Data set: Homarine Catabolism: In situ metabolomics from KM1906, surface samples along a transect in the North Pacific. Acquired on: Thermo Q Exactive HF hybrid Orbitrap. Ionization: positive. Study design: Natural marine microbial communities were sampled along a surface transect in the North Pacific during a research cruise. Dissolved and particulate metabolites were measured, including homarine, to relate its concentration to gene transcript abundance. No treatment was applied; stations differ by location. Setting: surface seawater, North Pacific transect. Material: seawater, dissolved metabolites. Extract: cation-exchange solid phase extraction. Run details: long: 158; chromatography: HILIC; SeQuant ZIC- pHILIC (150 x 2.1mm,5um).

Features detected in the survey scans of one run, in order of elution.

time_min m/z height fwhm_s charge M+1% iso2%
20.66 138.091 1.5e4 15 - - -
20.67 274.274 1.5e4 34 - - -
20.72 170.154 1.6e4 35 - - -
20.72 242.914 1.6e4 37 - - -
20.74 304.176 1.5e4 7 - - -
20.75 176.962 2.4e4 28 - - -
20.75 322.867 2.0e4 52 - - -
20.75 232.114 1.7e4 10 - - -
20.75 81.070 1.7e4 109 - - -
20.75 170.118 1.7e4 65 - - -
20.75 182.027 1.6e4 20 - - -
20.75 182.165 1.5e4 13 - - -
20.75 135.067 1.5e4 25 - - -
20.77 77.039 5.1e4 122 - - -
20.77 239.932 2.2e4 23 - - -
20.77 227.261 1.9e4 56 - - -
20.77 156.138 1.8e4 20 - - -
20.77 185.154 1.7e4 59 - - -
20.77 252.928 1.6e4 11 - - -
20.78 174.113 1.9e4 147 - - -
20.78 261.121 1.7e4 26 - - -
20.78 151.097 1.5e4 43 - - -
20.78 164.107 1.5e4 22 - - -
20.80 214.905 2.0e4 95 - - -
20.80 475.893 1.4e4 53 - - -
20.81 141.139 2.0e4 48 - - -
20.81 153.127 1.6e4 22 - - -
20.81 119.062 1.4e4 6 - - -
20.84 107.967 2.4e4 45 - - -
20.84 173.081 1.8e4 55 - - -
20.86 256.984 1.7e4 50 - - -
20.86 234.116 1.7e4 41 - - -
20.87 152.082 1.5e4 34 - - -
20.97 130.065 1.7e4 36 - - -
20.97 60.058 1.6e4 58 - - -
20.97 111.039 1.6e4 6 - - -
21.00 232.114 1.7e4 21 - - -
21.01 300.928 1.6e4 13 - - -
21.01 128.082 1.4e4 41 - - -
21.03 229.199 1.9e4 9 - - -
21.03 398.913 1.6e4 28 - - -
21.05 99.044 2.0e4 36 - - -
21.06 180.102 1.5e4 12 - - -
21.06 167.154 1.5e4 57 - - -
21.08 100.025 1.7e4 46 - - -
21.08 164.107 1.6e4 6 - - -
21.08 182.027 1.6e4 20 - - -
21.09 239.128 2.9e4 18 - - -
21.09 276.921 1.8e4 57 - - -
21.09 412.889 1.7e4 31 - - -
21.09 236.898 1.6e4 22 - - -
21.11 456.883 1.7e4 46 - - -
21.14 222.966 1.6e4 12 - - -
21.15 128.082 1.5e4 25 - - -
21.15 340.267 1.4e4 9 - - -
21.17 181.939 2.9e4 23 - - -
21.17 135.067 1.7e4 8 - - -
21.19 77.039 4.7e4 7 - - -
21.19 414.836 1.9e4 17 - - -
21.19 265.177 1.7e4 63 - - -
21.19 166.050 1.6e4 41 - - -
21.19 381.880 1.5e4 10 - - -
21.20 259.916 2.3e4 15 - - -
21.20 178.123 1.8e4 42 - - -
21.20 261.121 1.7e4 29 - - -
21.20 230.140 1.6e4 34 - - -
21.20 239.932 1.5e4 24 - - -
21.22 209.154 1.7e4 49 - - -
21.22 137.096 1.5e4 17 - - -
21.23 336.859 2.1e4 31 - - -
21.23 233.967 1.5e4 12 - - -
21.25 191.128 1.8e4 7 - - -
21.26 398.913 1.9e4 22 - - -
21.26 218.984 1.9e4 118 - - -
21.26 356.279 1.5e4 10 - - -
21.26 246.923 1.5e4 21 - - -
21.26 255.116 1.5e4 7 - - -
21.28 216.159 1.8e4 49 - - -
21.29 77.039 4.8e4 9 - - -
21.29 252.928 1.5e4 22 - - -
21.31 143.154 1.8e4 57 - - -
21.31 153.127 1.6e4 34 - - -
21.31 84.045 1.6e4 10 - - -
21.33 227.258 1.9e4 17 - - -
21.34 358.918 1.8e4 15 - - -
21.34 303.903 1.6e4 29 - - -
21.36 380.859 1.5e4 9 - - -
21.36 242.914 1.4e4 9 - - -
21.37 127.087 1.9e4 63 - - -
21.39 157.086 1.7e4 36 - - -
21.40 475.893 1.6e4 18 - - -
21.40 198.950 1.5e4 40 - - -
21.42 136.950 6.6e4 41 - - -
21.48 77.039 4.5e4 13 - - -
21.48 453.881 1.9e4 56 - - -
21.48 150.091 1.5e4 16 - - -
21.50 81.070 1.6e4 39 - - -
21.50 300.928 1.6e4 22 - - -
21.50 416.373 1.5e4 28 - - -
21.50 264.889 1.5e4 27 - - -
21.51 362.929 1.8e4 90 - - -
21.51 232.114 1.8e4 7 - - -
21.51 233.968 1.6e4 13 - - -
21.53 124.041 2.2e4 25 - - -
21.56 94.046 1.6e4 18 - - -
21.56 143.048 1.5e4 9 - - -
21.58 227.259 2.0e4 34 - - -
21.58 63.064 1.9e4 12 - - -
21.58 156.991 1.7e4 13 - - -
21.58 299.943 1.7e4 22 - - -
21.59 151.097 1.8e4 18 - - -
21.59 170.118 1.6e4 42 - - -
21.59 173.081 1.6e4 26 - - -
21.59 128.071 1.5e4 13 - - -
21.61 159.149 1.7e4 53 - - -
21.62 86.097 1.6e4 21 - - -
21.64 211.169 1.6e4 20 - - -
21.64 70.041 1.6e4 14 - - -
21.64 113.046 1.4e4 13 - - -
21.67 97.051 1.8e4 21 - - -
21.68 197.154 1.6e4 53 - - -
21.70 198.944 1.9e4 102 - - -
21.72 280.162 1.6e4 9 - - -
21.72 274.994 1.5e4 26 - - -
21.73 180.940 1.8e4 86 - - -
21.73 453.881 1.7e4 7 - - -
21.73 229.199 1.6e4 25 - - -
21.73 227.201 1.5e4 8 - - -
21.75 77.039 6.2e4 15 - - -
21.75 456.883 1.7e4 6 - - -
21.76 213.077 1.8e4 25 - - -
21.79 214.255 1.6e4 14 - - -
21.79 256.984 1.5e4 13 - - -
21.82 265.177 1.5e4 8 - - -
21.86 212.033 1.5e4 10 - - -
21.87 420.332 1.9e4 21 - - -
21.90 99.044 1.6e4 20 - - -
21.92 129.128 1.5e4 14 - - -
21.92 280.162 1.4e4 6 - - -
